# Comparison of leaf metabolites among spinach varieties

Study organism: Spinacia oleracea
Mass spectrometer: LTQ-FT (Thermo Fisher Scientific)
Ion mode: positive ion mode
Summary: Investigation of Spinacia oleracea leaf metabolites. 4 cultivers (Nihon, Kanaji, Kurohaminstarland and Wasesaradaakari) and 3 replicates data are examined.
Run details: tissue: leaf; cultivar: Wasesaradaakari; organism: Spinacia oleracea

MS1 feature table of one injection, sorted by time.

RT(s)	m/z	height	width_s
1852	1120.729	9.8e3	38
1852	609.299	9.6e3	80
1852	280.248	9.1e3	55
1852	266.227	3.8e3	16
1854	844.308	4.6e4	46
1854	142.097	2.8e4	9
1854	661.286	1.1e4	9
1854	391.284	1.0e4	68
1854	541.616	7.9e3	14
1856	1012.968	2.7e4	46
1856	808.624	1.9e4	55
1859	1044.963	2.7e4	30
1859	1012.767	2.1e4	29
1859	609.263	1.9e4	31
1859	1012.565	7.7e3	31
1861	266.232	3.5e4	17
1861	1013.369	2.9e4	27
1861	1495.694	1.4e4	11
1861	189.018	7.8e3	41
1863	844.475	3.8e4	44
1865	844.642	3.4e4	42
1867	1045.164	3.2e4	29
1867	1013.769	1.3e4	11
1867	843.973	1.1e4	38
1867	1045.564	1.0e4	21
1867	304.641	9.5e3	98
1870	1013.169	2.9e4	51
1870	609.263	1.3e4	19
1870	359.076	7.6e3	35
1870	810.951	4.7e3	24
1872	1044.762	1.5e4	31
1874	1045.364	1.9e4	42
1876	266.232	3.4e4	26
1876	610.268	5.1e3	17
1878	142.097	2.7e4	58
1878	249.206	1.4e4	13
1878	394.333	7.8e3	15
1880	540.599	5.8e3	42
1880	143.118	5.6e3	59
1882	236.184	3.2e4	37
1882	810.399	1.9e4	46
1884	207.159	4.0e3	13
1886	142.097	2.2e4	7
1886	740.521	7.5e3	32
1889	376.042	1.6e4	7
1889	609.263	1.5e4	24
1891	188.019	9.4e3	43
1893	713.171	2.1e4	9
1893	142.098	2.1e4	9
1893	381.035	1.4e4	76
1893	249.206	1.3e4	9
1893	810.933	9.0e3	24
1893	540.956	7.2e3	26
1893	304.637	7.1e3	20
1895	236.184	3.0e4	26
1895	810.899	1.5e4	24
1897	223.476	6.8e3	21
1902	1132.735	8.6e3	21
1904	541.281	2.5e4	44
1904	811.381	7.3e3	64
1906	376.029	2.0e4	92
1906	818.411	9.4e3	41
1906	540.600	5.5e3	11
1908	810.399	1.9e4	51
1908	609.264	1.5e4	30
1914	249.206	1.5e4	30
1916	142.097	2.2e4	11
1916	1495.689	9.8e3	39
1916	198.185	8.0e3	169
1919	469.353	3.4e4	87
1919	266.232	3.4e4	15
1923	376.029	1.7e4	13
1923	235.165	7.9e3	121
1925	142.097	2.2e4	15
1925	195.087	3.6e3	13
1927	188.019	6.8e3	38
1927	540.598	6.6e3	25
1927	347.076	5.3e3	23
1931	609.264	1.5e4	8
1931	249.206	1.1e4	14
1931	415.197	1.0e4	79
1931	189.018	6.3e3	42
1931	993.129	6.2e3	16
1935	236.184	3.1e4	25
1935	142.097	1.9e4	12
1935	348.571	1.5e4	8
1935	698.157	1.2e4	14
1935	812.419	6.4e3	23
1937	697.165	9.4e3	8
1939	266.232	3.4e4	64
1939	553.261	1.2e4	12
1941	609.263	1.6e4	52
1941	1103.700	8.0e3	49
1944	215.164	4.2e4	8
1944	1140.653	1.0e4	40
1944	993.101	9.9e3	36
1946	469.353	3.6e4	45
1946	142.097	2.2e4	20
1946	1241.191	1.7e4	19
1946	376.043	1.4e4	17
